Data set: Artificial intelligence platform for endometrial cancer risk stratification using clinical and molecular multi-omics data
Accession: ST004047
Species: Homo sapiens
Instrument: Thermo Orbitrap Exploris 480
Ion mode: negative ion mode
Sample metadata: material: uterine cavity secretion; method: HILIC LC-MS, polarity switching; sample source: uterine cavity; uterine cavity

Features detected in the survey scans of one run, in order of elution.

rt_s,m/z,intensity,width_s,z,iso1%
162,90.838,7.6e5,8,-,-
162,892.465,6.9e5,9,-,-
162,898.489,6.7e5,10,1,65
162,255.114,5.7e5,3,-,-
162,877.497,5.5e5,9,-,-
162,85.283,4.7e5,9,-,-
162,229.044,4.2e5,11,-,-
162,90.949,3.6e5,9,-,-
162,767.588,3.1e5,7,-,-
162,780.551,4.8e5,7,-,-
162,111.028,4.6e5,12,-,-
162,164.035,4.1e5,8,-,-
162,91.060,2.9e5,6,-,-
162,91.173,2.8e5,5,-,-
162,204.012,2.6e5,5,-,-
163,771.573,3.4e6,8,-,-
163,279.019,2.7e6,9,-,-
163,279.023,2.5e6,9,-,-
163,243.049,8.9e5,9,-,-
163,281.016,8.7e5,9,-,-
163,122.025,8.0e5,12,-,-
163,282.030,4.8e5,4,-,-
163,339.048,3.0e5,7,-,-
164,804.562,1.2e6,4,-,-
164,876.491,1.1e6,11,-,-
164,201.060,5.8e5,9,-,-
164,91.175,4.5e5,5,-,-
164,816.581,4.3e5,7,-,-
164,90.951,6.3e5,8,-,-
164,878.511,6.2e5,5,-,-
164,726.543,5.1e5,10,-,-
164,182.046,4.7e5,11,-,-
164,91.062,3.8e5,6,-,-
164,579.411,3.2e5,7,-,-
164,736.491,3.0e5,7,-,-
164,85.620,2.8e5,6,-,-
165,762.507,3.3e6,10,1,45
165,738.508,2.7e6,9,1,51
165,82.030,2.7e6,9,-,-
165,152.035,2.4e6,9,-,-
165,772.578,1.3e6,8,1,23
165,85.396,5.1e5,7,-,-
165,124.040,4.4e5,10,-,-
165,306.058,3.9e5,7,-,-
165,96.960,2.9e5,7,-,-
166,281.249,7.4e5,12,-,-
166,153.031,7.1e5,11,-,-
166,728.559,5.6e5,7,-,-
166,756.552,4.9e5,6,-,-
166,82.729,3.3e5,5,-,-
166,894.483,3.2e5,5,-,-
166,108.045,2.9e5,10,-,-
166,88.171,8.5e5,7,-,-
166,778.548,4.2e5,10,1,72
166,88.395,2.7e5,3,-,-
167,790.510,2.4e6,4,1,45
167,140.035,2.0e6,9,-,-
167,283.041,1.8e6,10,-,-
167,82.505,1.5e6,7,-,-
167,291.076,1.2e6,7,-,-
167,244.096,5.2e5,8,-,-
167,94.030,4.7e5,10,-,-
167,480.309,4.0e5,13,-,-
167,124.972,2.8e5,9,-,-
168,740.523,3.6e6,7,1,45
168,88.060,1.8e6,7,-,-
168,850.490,1.6e6,7,1,42
168,866.462,8.4e5,7,1,39
168,82.617,5.9e5,5,-,-
168,639.432,5.9e5,5,-,-
168,257.078,5.6e5,13,-,-
168,854.497,5.5e5,7,-,-
168,88.282,5.0e5,7,-,-
168,463.307,4.5e5,16,-,-
168,88.285,3.7e5,15,-,-
168,594.368,3.4e5,19,-,-
168,113.024,3.0e5,9,-,-
168,440.346,2.7e5,9,-,-
168,89.024,3.8e6,5,-,-
168,716.523,3.4e6,7,1,43
168,714.507,1.3e6,8,1,51
168,728.522,4.3e5,5,-,-
168,778.513,3.5e5,7,-,-
168,730.536,3.0e5,5,-,-
168,158.939,2.6e5,11,-,-
169,279.070,3.1e5,5,-,-
169,324.182,3.0e5,36,-,-
170,766.512,1.9e6,4,1,59
171,1079.517,4.5e5,7,-,-
172,551.379,1.1e6,9,-,-
172,736.524,2.8e5,5,-,-
172,284.089,3.9e5,9,-,-
172,459.141,3.4e5,9,-,-
174,134.047,2.5e6,15,-,-
174,407.989,3.0e5,5,-,-
174,839.004,4.5e5,4,-,-
174,497.659,3.6e5,7,-,-
175,498.325,4.5e5,7,-,-
175,500.321,3.4e5,5,-,-
175,545.204,3.3e5,10,-,-
